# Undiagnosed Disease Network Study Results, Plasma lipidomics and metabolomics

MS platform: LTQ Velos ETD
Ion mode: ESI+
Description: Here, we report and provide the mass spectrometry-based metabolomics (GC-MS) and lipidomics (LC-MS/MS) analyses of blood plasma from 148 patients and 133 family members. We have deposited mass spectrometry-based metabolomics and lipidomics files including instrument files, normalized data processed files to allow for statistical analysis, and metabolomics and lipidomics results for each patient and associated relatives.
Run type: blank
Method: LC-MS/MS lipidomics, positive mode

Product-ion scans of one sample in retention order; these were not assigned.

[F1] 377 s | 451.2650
strong (>30%): 391.1419 433.3487
medium (5-30%): 283.2266 305.2693 366.4478 393.1504 410.2360 415.2828 432.5065 434.3118

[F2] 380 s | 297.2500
strong (>30%): 279.1235
medium (5-30%): 156.0954 233.2116 237.0562 239.1276 251.1291 261.1886 265.0849 280.9863
weak (<5%): 219.1547

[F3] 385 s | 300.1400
strong (>30%): 282.2519 283.2773
medium (5-30%): 141.0564 165.0951 170.1667 173.1692 212.2096 240.2400 243.9784 268.2079

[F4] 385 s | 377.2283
strong (>30%): 261.0437 279.0538
medium (5-30%): 123.0796 217.0537 235.0640 246.9923 278.8535 296.8622
weak (<5%): 118.1168 364.0787

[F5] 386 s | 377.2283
strong (>30%): 195.0080 317.1621 359.3410
medium (5-30%): 221.1823 261.1026 279.1770 281.2420 290.2820 318.1292 360.2087

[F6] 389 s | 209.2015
strong (>30%): 149.0800 167.0328 182.1681 191.0169
medium (5-30%): 121.1273 133.1433 135.0712 139.0784 151.1780 163.2100

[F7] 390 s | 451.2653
strong (>30%): 433.2907
medium (5-30%): 319.1274 335.2738 363.2358 365.9152 391.2386 410.2541 415.3977 419.3038 434.4073

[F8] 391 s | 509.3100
strong (>30%): 490.9467
medium (5-30%): 180.2270 186.9005 196.9629 218.8036 242.9343 365.9619

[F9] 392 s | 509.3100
strong (>30%): 435.3294 449.1320 450.0799 451.3840 490.8639 491.4834
medium (5-30%): 421.5082 446.2750 492.2911 497.8040

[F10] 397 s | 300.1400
strong (>30%): 282.2499 283.3098
medium (5-30%): 116.1315 226.1173 239.9488 241.0028 248.1923 258.2818 268.3062 272.2804

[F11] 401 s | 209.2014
strong (>30%): 148.9574 167.2013 191.0279
medium (5-30%): 100.0042 135.0275 139.1700 151.1359 153.1322
weak (<5%): 123.1448 173.0193

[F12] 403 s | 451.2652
strong (>30%): 433.2625
medium (5-30%): 333.1655 377.2560 391.2161 393.1794 407.6528 410.1265 415.2069 419.3811 434.2516

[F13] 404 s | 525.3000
strong (>30%): 465.2194 467.3370 507.4388 516.1973
medium (5-30%): 402.1386 437.3405 459.2494 466.5693 509.0052 516.8876

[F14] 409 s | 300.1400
strong (>30%): 282.1262 283.0849
medium (5-30%): 141.9677 157.1608 213.1053 240.1985 241.0082 254.0222 255.1657 268.3254

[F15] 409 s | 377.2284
strong (>30%): 261.0436 279.0544
medium (5-30%): 98.0265 123.0807 216.9504 217.0535 235.0649 246.9903 278.8531 296.8644

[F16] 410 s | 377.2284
strong (>30%): 316.9412 359.1730 360.1432
medium (5-30%): 123.0510 155.0924 209.0722 247.1429 295.1316 331.2184 342.0937

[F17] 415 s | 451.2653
strong (>30%): 391.2303 433.2157
medium (5-30%): 353.1008 363.2464 377.1584 393.1280 415.3315 419.3260 432.3989 434.3440

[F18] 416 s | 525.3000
strong (>30%): 507.2183 508.0588 516.3288
medium (5-30%): 437.1880 439.9591 464.9572 467.1661 482.0128 493.1893 516.9356

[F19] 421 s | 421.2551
strong (>30%): 403.3520
medium (5-30%): 360.9643 363.3193 364.2864 375.1649 377.0759 379.2573 385.1530 389.2306 393.0329

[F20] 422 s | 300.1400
strong (>30%): 282.2787 283.1329
medium (5-30%): 172.1762 194.0205 212.0913 213.2222 226.2030 258.1178 268.2382 272.2298

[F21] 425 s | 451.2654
strong (>30%): 433.1518
medium (5-30%): 283.2009 363.1659 391.1246 393.1282 409.1279 415.2433 419.3275 420.8439 434.3472

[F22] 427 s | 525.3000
strong (>30%): 507.2684 508.1808 516.3637
medium (5-30%): 410.9736 439.8212 465.1325 466.1667 467.3246 480.8156 481.8039

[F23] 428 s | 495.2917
strong (>30%): 407.4216 435.1825 439.0524 477.1945 478.3240
medium (5-30%): 409.9845 429.2237 436.0763 437.2256 483.4799

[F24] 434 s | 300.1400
strong (>30%): 282.1131 283.1837
medium (5-30%): 152.8469 194.0776 240.1124 241.1370 254.2068 256.1921 259.1202 264.2254

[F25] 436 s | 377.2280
strong (>30%): 261.0437 279.0539
medium (5-30%): 109.1012 123.0807 216.9488 217.0537 235.0645 278.8517 280.2963 296.8601

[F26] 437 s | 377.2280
strong (>30%): 195.0746 317.0345 359.2784 360.3338
medium (5-30%): 123.1582 261.0863 319.3318 333.2883 341.0602 345.2948

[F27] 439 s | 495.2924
strong (>30%): 435.2732 436.0851 439.2731 477.2432
medium (5-30%): 355.0387 437.2643 451.3622 459.2071 478.3282 487.1088

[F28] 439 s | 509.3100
strong (>30%): 490.9465
medium (5-30%): 158.9190 218.1608 426.9935 431.1864 491.9459

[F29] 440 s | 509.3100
strong (>30%): 449.1236 450.1410 490.5817 491.3362
medium (5-30%): 435.2022 465.1626 473.2215 477.3175 492.4426 500.1360

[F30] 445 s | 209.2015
strong (>30%): 148.9886 167.0806 191.1179
medium (5-30%): 135.0793 138.9832 153.1035 165.1846 166.2029 181.0451 182.2194

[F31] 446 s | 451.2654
strong (>30%): 433.2516
medium (5-30%): 303.1968 365.8915 377.3138 391.2270 393.2224 405.2531 415.2960 432.4664 434.1090

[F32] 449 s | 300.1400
strong (>30%): 282.1568 283.0948
medium (5-30%): 134.1158 200.0566 210.0445 214.9702 241.3051 254.2274 264.2207 268.2422

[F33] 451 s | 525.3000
strong (>30%): 507.1887 508.1082 516.6310
medium (5-30%): 437.2263 465.2552 467.3413 480.8666 489.4445 506.5186 509.0191

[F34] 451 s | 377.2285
strong (>30%): 235.0647 261.0436 279.0538
medium (5-30%): 123.0801 133.0868 197.0789 217.0541 278.8505 280.2997 336.2025

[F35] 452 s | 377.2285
strong (>30%): 195.1803 359.3035
medium (5-30%): 261.1665 289.1693 290.2785 303.2002 317.0873 319.1884 360.0965 367.7279

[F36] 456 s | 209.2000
strong (>30%): 148.9617 167.0919 182.0807 190.9858
medium (5-30%): 100.1173 134.9698 139.1151 153.0914 162.8362 177.1353

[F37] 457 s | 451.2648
strong (>30%): 433.3779
medium (5-30%): 365.9707 377.0773 391.1522 393.3408 407.4911 410.2154 415.3046 419.2321 432.6512

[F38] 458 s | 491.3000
strong (>30%): 473.2794
medium (5-30%): 211.0433 255.1626 403.2532 417.2188 431.3007 433.3524 447.1727 474.2768 482.7222

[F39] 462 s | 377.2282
strong (>30%): 261.0434 279.0540
medium (5-30%): 133.0865 161.1965 216.9512 217.0534 235.0652 262.0529 278.8549 296.8632

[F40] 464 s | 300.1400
strong (>30%): 282.3375 283.2921
medium (5-30%): 141.1399 185.1638 211.8218 214.8629 240.1926 252.2562 268.2774 272.1595

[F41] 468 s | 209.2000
strong (>30%): 148.9940 166.9682 182.1491 191.0246
medium (5-30%): 100.0957 123.0163 132.9693 138.9619 151.1090 163.1283

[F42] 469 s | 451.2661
strong (>30%): 433.2231
medium (5-30%): 283.2042 363.2761 377.2308 391.1354 393.1470 410.1683 415.3494 419.2865 434.3030

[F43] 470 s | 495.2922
strong (>30%): 435.0146 436.0988 437.1066 439.0688 477.3109
medium (5-30%): 407.2705 417.3229 421.1549 478.3192 486.7863

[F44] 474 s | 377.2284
strong (>30%): 261.0436 279.0533
medium (5-30%): 105.0874 123.0799 156.1754 217.0535 235.0641 278.8538 296.8652 317.3870

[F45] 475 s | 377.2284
strong (>30%): 195.0802 345.2778 359.2366
medium (5-30%): 133.1053 278.7625 289.2737 317.2435 333.3072 341.3117 360.0967

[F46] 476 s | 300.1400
strong (>30%): 282.2375 283.2231
medium (5-30%): 107.0837 126.9632 197.0969 239.0323 240.1595 241.0582 258.2203 265.2506

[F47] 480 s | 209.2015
strong (>30%): 148.9325 167.0560 191.0315
medium (5-30%): 113.0841 121.1320 134.9871 139.1128 152.1386 153.0178 191.8737

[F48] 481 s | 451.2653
strong (>30%): 433.2624
medium (5-30%): 365.6786 391.1682 393.2204 403.2249 405.2960 410.1057 415.3229 432.3710 434.1511

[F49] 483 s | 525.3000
strong (>30%): 465.0263 467.3679 506.5408 507.2801 507.9966 516.3890
medium (5-30%): 277.1824 440.1148 451.1556 479.6868

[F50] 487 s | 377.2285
strong (>30%): 195.1280 359.2706
medium (5-30%): 261.0735 303.1401 316.8436 319.1932 341.2986 345.2694 349.2897 360.3261

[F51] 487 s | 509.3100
strong (>30%): 431.1945 490.9460 491.9507
medium (5-30%): 107.1376 171.7945 357.2038 383.7850 415.8745

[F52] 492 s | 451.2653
strong (>30%): 433.3009
medium (5-30%): 237.2282 349.2451 365.9390 391.1302 393.3009 409.8575 415.3715 419.2901 434.2736

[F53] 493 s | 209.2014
strong (>30%): 149.0079 191.0871
medium (5-30%): 121.0402 134.9314 139.1693 151.1109 166.9745 173.0566 177.2004 192.0247

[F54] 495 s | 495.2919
strong (>30%): 435.1296 436.0696 439.1657 477.2506
medium (5-30%): 407.2361 431.2588 437.1219 451.1689 463.2911 478.3239

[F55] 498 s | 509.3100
strong (>30%): 109.1010 242.9333 431.2061 490.9424
medium (5-30%): 175.9504 337.9967 389.2297 395.4167 424.3199 465.6703

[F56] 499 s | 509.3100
strong (>30%): 449.1689 450.1075 491.1020
medium (5-30%): 421.3199 435.1643 463.4594 473.4080 477.4199 491.7678 492.4280

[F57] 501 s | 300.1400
strong (>30%): 282.0850 283.1497
medium (5-30%): 155.0012 213.0349 240.0783 242.1396 254.1386 265.2796 268.2529 272.1452

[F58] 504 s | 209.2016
strong (>30%): 148.9449 167.0786 190.9718
medium (5-30%): 121.1484 123.0413 137.1010 153.1000 177.1264 182.1048 192.1005

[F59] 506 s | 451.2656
strong (>30%): 433.4022
medium (5-30%): 366.0439 377.2454 391.2280 393.2564 407.6706 410.2932 415.3478 419.2655 434.3728

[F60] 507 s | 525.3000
strong (>30%): 465.2596 467.3569 507.4961 508.5145
medium (5-30%): 440.0208 466.2587 479.5243 483.0555 516.1905 516.8199

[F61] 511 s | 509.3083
strong (>30%): 175.9480 490.9468
medium (5-30%): 90.0162 156.0976 167.1204 345.0150 433.7599 492.4238

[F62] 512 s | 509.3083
strong (>30%): 449.1855 490.5837 491.3492
medium (5-30%): 430.9964 445.5300 450.0909 451.2440 473.2006 477.3629 492.0406

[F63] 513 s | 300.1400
strong (>30%): 240.0920 241.0999 282.1026 283.1856
medium (5-30%): 112.9545 166.9608 254.2184 264.1902 265.1874 272.2614

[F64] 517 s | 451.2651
strong (>30%): 433.4465
medium (5-30%): 211.0796 363.1139 365.9649 377.3778 391.2471 393.1423 415.4534 419.3454 434.3082

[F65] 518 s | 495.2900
strong (>30%): 435.0880 436.3445 437.2148 439.2335 477.3286
medium (5-30%): 407.3652 421.3201 459.3082 463.2111 478.4445

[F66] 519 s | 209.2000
strong (>30%): 148.9096 167.0826 191.0495
medium (5-30%): 139.0478 167.8601 173.1444 177.1973
weak (<5%): 121.0994 135.1054 152.1840

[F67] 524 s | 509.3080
strong (>30%): 175.9478 242.9342 490.9453 491.9503
medium (5-30%): 106.0495 280.9788 342.8838 345.0161 462.9341

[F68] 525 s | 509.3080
strong (>30%): 449.3147 491.2480
medium (5-30%): 420.2701 421.2044 448.6834 451.1401 467.9301 473.3210 490.2358 492.2680

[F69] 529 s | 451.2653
strong (>30%): 433.2498
medium (5-30%): 349.1440 363.2626 366.1166 391.1794 392.1660 393.3397 415.3285 419.3069 434.3126

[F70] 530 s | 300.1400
strong (>30%): 282.1910 283.1192
medium (5-30%): 114.0823 213.2029 214.9919 229.1711 242.0308 264.2682 268.2114 272.0591

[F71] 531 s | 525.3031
strong (>30%): 467.4529 507.4664 516.4586
medium (5-30%): 239.1453 427.1961 451.2314 465.3385 479.3686 502.9893 508.6933

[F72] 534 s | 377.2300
strong (>30%): 235.0641 261.0437 279.0543
medium (5-30%): 98.1372 123.0807 216.9474 217.0541 296.8638 335.0808 359.3036

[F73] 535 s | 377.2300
strong (>30%): 195.0684 359.1857
medium (5-30%): 165.0859 250.9536 261.0657 279.2278 317.0506 319.0300 341.2191 360.2776

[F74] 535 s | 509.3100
strong (>30%): 175.9466 490.9468
medium (5-30%): 92.9599 107.0195 172.8265 311.1361 331.7351 365.9760 421.0548 431.2002

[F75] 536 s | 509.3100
strong (>30%): 449.1562 491.4096 492.3407
medium (5-30%): 323.0056 421.2665 435.2118 451.1421 473.3211 477.4355 500.5679

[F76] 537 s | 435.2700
strong (>30%): 417.2005
medium (5-30%): 212.9934 323.0126 361.1289 375.2411 376.2751 377.1622 391.2758 400.2228 418.1981

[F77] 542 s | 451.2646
strong (>30%): 415.3149 433.3333
medium (5-30%): 390.7003 391.3017 393.1622 405.2752 410.0845 419.2160 432.2563 434.3159

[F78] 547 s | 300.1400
strong (>30%): 272.3196 282.2179 283.1845
medium (5-30%): 88.1072 237.1346 240.2858 241.1522 243.1967 258.0097 265.2578

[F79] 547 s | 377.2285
strong (>30%): 261.0434 279.0538
medium (5-30%): 98.9748 135.1170 171.0095 217.0548 235.0638 263.2185 278.8537 325.1794

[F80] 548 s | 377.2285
strong (>30%): 359.2435
medium (5-30%): 195.1512 261.0926 317.2800 318.0037 319.2031 320.9337 335.3424 341.3390 360.1464

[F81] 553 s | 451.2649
strong (>30%): 433.3501
medium (5-30%): 363.1388 391.1964 393.2137 405.3465 410.1087 415.2215 419.2136 420.9684 432.5079

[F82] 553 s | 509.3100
strong (>30%): 175.9485 490.9464
medium (5-30%): 94.8865 188.7919 242.9368 349.9196 411.4933 431.1911

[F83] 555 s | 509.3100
strong (>30%): 491.2233
medium (5-30%): 417.2195 421.4087 435.3134 449.2748 450.2325 451.3539 473.3365 492.3867 501.0162

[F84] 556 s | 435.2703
strong (>30%): 417.3447
medium (5-30%): 287.2030 322.9707 347.2856 361.2332 375.2531 377.2267 393.2542 399.4556 418.2618

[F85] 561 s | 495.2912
strong (>30%): 439.0926 477.1831 478.3261
medium (5-30%): 421.2715 433.3530 435.1374 437.2144 449.5449 463.1367 476.0867

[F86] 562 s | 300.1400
strong (>30%): 258.2408 283.3081
medium (5-30%): 102.1167 123.1269 152.1015 220.2372 227.1363 230.2878 264.2738 268.2590

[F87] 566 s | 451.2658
strong (>30%): 433.2143
medium (5-30%): 283.1798 320.2057 365.9708 377.2009 391.1556 393.2064 415.3125 419.2884 434.2285

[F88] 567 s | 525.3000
strong (>30%): 395.1382 465.2921 467.3212 507.3007 508.1407 516.3737
medium (5-30%): 440.1357 479.4593 493.3228 517.0388

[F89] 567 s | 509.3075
strong (>30%): 175.9484 242.9327 345.0122 490.9472
medium (5-30%): 131.0597 174.8994 263.9296 333.1678 409.9535 431.1961

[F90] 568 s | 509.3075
strong (>30%): 449.2336 450.1725 491.3411 492.3319
medium (5-30%): 421.2998 435.2251 451.2680 473.4149 477.3279 490.6699

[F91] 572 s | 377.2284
strong (>30%): 261.0435 279.0536
medium (5-30%): 111.9630 191.1288 216.9511 217.0540 235.0657 241.7877 266.1080 278.8546

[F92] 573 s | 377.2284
strong (>30%): 359.1523
medium (5-30%): 122.8755 250.9984 307.0705 316.6701 317.3472 319.2939 335.1209 360.1875 377.2312

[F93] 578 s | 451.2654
strong (>30%): 433.2703
medium (5-30%): 283.1248 291.2828 363.2027 391.2241 393.1891 405.3065 419.2701 432.3404 434.3073

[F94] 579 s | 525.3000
strong (>30%): 467.2201 507.2300 508.1156
medium (5-30%): 395.2642 437.0855 440.0604 465.3416 468.0238 493.2161 516.0699

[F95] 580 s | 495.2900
strong (>30%): 435.1235 437.1516 439.1938 476.6783 477.4254 478.2845
medium (5-30%): 320.2540 436.0870 449.2270 486.6617

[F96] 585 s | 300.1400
strong (>30%): 283.2146
medium (5-30%): 123.0561 127.0151 186.2202 199.0957 240.3055 254.2058 265.2242 268.0544 269.9300

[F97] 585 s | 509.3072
strong (>30%): 175.9483 426.9843 490.9459
medium (5-30%): 98.9642 123.0409 152.0923 172.8313 207.9990 299.7044 345.0172

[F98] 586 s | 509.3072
strong (>30%): 490.2433 491.3232
medium (5-30%): 265.2076 421.2832 435.2160 449.1372 450.1093 451.1700 463.1786 492.3081

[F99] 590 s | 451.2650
strong (>30%): 433.4203
medium (5-30%): 366.0153 377.2849 391.2289 393.2610 410.1496 415.3650 419.3423 432.5172 434.3185

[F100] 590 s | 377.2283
strong (>30%): 235.0639 261.0433 279.0539
medium (5-30%): 123.0799 123.1170 217.0528 262.2488 270.9300 278.8524 328.2180
